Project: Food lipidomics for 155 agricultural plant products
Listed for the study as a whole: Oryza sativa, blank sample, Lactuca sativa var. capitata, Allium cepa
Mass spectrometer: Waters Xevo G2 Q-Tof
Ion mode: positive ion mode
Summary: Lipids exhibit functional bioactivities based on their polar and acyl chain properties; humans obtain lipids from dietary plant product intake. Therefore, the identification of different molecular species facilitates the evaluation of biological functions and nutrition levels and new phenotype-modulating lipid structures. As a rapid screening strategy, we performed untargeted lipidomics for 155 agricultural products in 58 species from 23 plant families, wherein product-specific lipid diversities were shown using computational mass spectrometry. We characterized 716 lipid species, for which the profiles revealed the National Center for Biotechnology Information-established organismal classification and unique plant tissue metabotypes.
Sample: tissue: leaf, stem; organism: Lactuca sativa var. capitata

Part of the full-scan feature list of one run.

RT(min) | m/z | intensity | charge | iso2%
9.47 | 646.6496 | 8.3e2 | - | -
9.47 | 410.3863 | 7.1e2 | - | -
9.47 | 1327.3323 | 4.0e2 | - | -
9.47 | 992.8332 | 3.9e2 | - | -
9.47 | 682.6480 | 3.3e2 | - | -
9.47 | 780.5385 | 2.7e2 | - | -
9.47 | 890.7687 | 2.7e2 | - | -
9.47 | 149.9311 | 9.5e2 | - | -
9.47 | 931.8266 | 6.6e2 | - | -
9.47 | 545.5114 | 5.1e2 | - | -
9.47 | 712.4828 | 2.8e2 | 1 | -
9.48 | 696.6634 | 7.9e2 | - | -
9.48 | 714.5178 | 4.9e2 | - | -
9.48 | 708.6581 | 4.1e2 | - | -
9.48 | 756.5507 | 2.6e2 | - | -
9.48 | 905.8450 | 4.8e2 | - | -
9.48 | 1009.9213 | 3.1e2 | - | -
9.48 | 716.5305 | 2.5e2 | - | -
9.48 | 704.7400 | 2.3e2 | - | -
9.49 | 664.6851 | 1.1e3 | - | -
9.49 | 645.6456 | 9.2e2 | - | -
9.49 | 871.5463 | 4.4e2 | - | -
9.49 | 831.7980 | 4.2e2 | - | -
9.50 | 690.5089 | 4.1e2 | - | -
9.50 | 171.1521 | 3.8e2 | - | -
9.50 | 1022.8904 | 2.4e2 | - | -
9.51 | 782.5577 | 6.1e2 | - | -
9.51 | 207.1570 | 3.1e2 | - | -
9.51 | 735.6717 | 2.5e2 | - | -
9.51 | 712.5135 | 2.4e2 | - | -
9.51 | 545.5089 | 8.6e2 | - | -
9.51 | 1426.4084 | 3.4e2 | - | -
9.52 | 818.7646 | 4.7e2 | - | -
9.52 | 859.8148 | 3.8e2 | 1 | -
9.52 | 183.1477 | 3.7e2 | - | -
9.52 | 167.0346 | 5.9e2 | - | -
9.53 | 188.9567 | 1.1e3 | - | -
9.53 | 780.5505 | 3.8e2 | - | -
9.53 | 155.1160 | 2.3e2 | - | -
9.53 | 998.8876 | 2.3e2 | - | -
